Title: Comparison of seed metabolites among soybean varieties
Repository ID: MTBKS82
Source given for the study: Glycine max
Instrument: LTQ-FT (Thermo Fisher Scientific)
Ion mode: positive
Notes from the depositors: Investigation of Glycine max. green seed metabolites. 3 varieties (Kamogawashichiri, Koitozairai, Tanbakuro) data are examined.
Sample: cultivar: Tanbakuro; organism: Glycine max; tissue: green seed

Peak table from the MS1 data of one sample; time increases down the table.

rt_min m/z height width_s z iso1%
34.54 715.609 9.0e2 37 - -
34.57 236.184 2.7e3 42 - -
34.57 738.482 1.1e3 15 - -
34.61 378.015 2.5e3 14 - -
34.61 923.013 1.1e3 21 - -
34.64 376.032 2.9e3 329 - -
34.64 381.036 2.7e3 70 - -
34.64 307.829 1.9e3 14 - -
34.64 1102.537 1.4e3 55 - -
34.67 461.716 5.4e3 14 2 58
34.67 461.724 4.7e3 14 2 51
34.67 924.617 4.6e3 14 1 34
34.67 461.709 4.6e3 16 2 43
34.67 461.774 4.4e3 10 - -
34.67 307.825 3.9e3 14 3 62
34.67 378.025 3.5e3 912 - -
34.67 307.831 3.1e3 12 - -
34.67 924.310 2.1e3 14 3 172
34.67 230.874 1.8e3 8 - -
34.67 307.817 1.8e3 12 - -
34.67 923.890 1.4e3 10 3 120
34.67 235.187 1.1e3 27 - -
34.67 307.808 1.1e3 10 - -
34.67 923.874 1.1e3 10 - -
34.67 923.912 9.7e2 18 - -
34.70 461.730 4.3e3 12 - -
34.70 307.822 3.0e3 14 3 80
34.70 461.704 2.4e3 14 2 81
34.70 461.786 2.3e3 12 - -
34.70 923.769 2.0e3 12 - -
34.70 304.641 2.0e3 10 - -
34.70 307.842 2.0e3 8 3 73
34.70 1494.527 1.9e3 28 - -
34.70 308.157 1.9e3 12 - -
34.70 923.796 1.7e3 8 3 87
34.70 1101.643 1.5e3 41 - -
34.70 376.009 8.6e2 53 - -
34.74 923.280 3.7e3 14 3 244
34.74 376.048 1.9e3 326 - -
34.77 266.232 2.0e3 12 - -
